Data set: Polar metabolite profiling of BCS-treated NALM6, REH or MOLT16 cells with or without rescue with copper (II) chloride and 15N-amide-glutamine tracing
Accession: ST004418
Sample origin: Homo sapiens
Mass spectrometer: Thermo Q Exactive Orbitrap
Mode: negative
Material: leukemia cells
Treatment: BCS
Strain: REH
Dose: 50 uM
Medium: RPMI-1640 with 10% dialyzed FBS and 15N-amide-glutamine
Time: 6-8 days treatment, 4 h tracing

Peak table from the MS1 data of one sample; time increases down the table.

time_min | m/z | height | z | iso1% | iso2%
0.33 | 91.030 | 6.7e5 | - | - | -
0.33 | 105.047 | 1.8e5 | - | - | -
0.58 | 189.079 | 2.2e5 | - | - | -
1.34 | 122.038 | 4.8e5 | - | - | -
1.34 | 164.048 | 2.6e5 | - | - | -
1.34 | 160.053 | 2.1e5 | - | - | -
1.34 | 135.069 | 1.7e5 | - | - | -
1.56 | 90.010 | 1.8e5 | - | - | -
1.64 | 810.531 | 1.9e5 | - | - | -
1.66 | 883.536 | 6.1e5 | - | - | -
1.66 | 836.546 | 4.2e5 | 1 | 54 | -
1.66 | 789.551 | 3.8e5 | - | - | -
1.66 | 834.531 | 3.6e5 | 1 | 76 | -
1.66 | 857.521 | 2.6e5 | 1 | 52 | -
1.66 | 786.531 | 2.5e5 | 1 | 60 | -
1.66 | 861.552 | 2.2e5 | - | - | -
1.66 | 839.566 | 1.7e5 | - | - | -
1.71 | 885.552 | 2.4e6 | 1 | 53 | 23
1.71 | 788.547 | 8.1e5 | - | - | -
1.71 | 766.542 | 5.8e5 | - | - | -
1.71 | 747.520 | 4.5e5 | - | - | -
1.71 | 838.562 | 4.0e5 | - | - | -
1.71 | 884.540 | 3.6e5 | - | - | -
1.71 | 812.547 | 3.3e5 | - | - | -
1.71 | 764.525 | 2.9e5 | 1 | 50 | -
1.71 | 760.515 | 2.8e5 | 1 | 56 | -
1.71 | 723.519 | 2.2e5 | - | - | -
1.71 | 774.545 | 1.9e5 | 1 | 51 | -
1.71 | 434.310 | 1.7e5 | - | - | -
1.73 | 654.304 | 1.3e6 | 1 | 25 | -
1.73 | 484.307 | 5.8e5 | 1 | 27 | -
1.73 | 626.273 | 2.4e5 | - | - | -
1.74 | 846.588 | 6.9e5 | 1 | 48 | -
1.74 | 821.577 | 6.5e5 | 1 | 31 | -
1.74 | 748.529 | 5.8e5 | 1 | 39 | -
1.74 | 868.573 | 4.3e5 | 1 | 52 | -
1.74 | 842.557 | 3.9e5 | - | - | -
1.74 | 339.201 | 3.4e5 | 1 | 22 | -
1.74 | 742.541 | 2.5e5 | 1 | 59 | -
1.74 | 312.292 | 2.4e5 | 1 | 30 | -
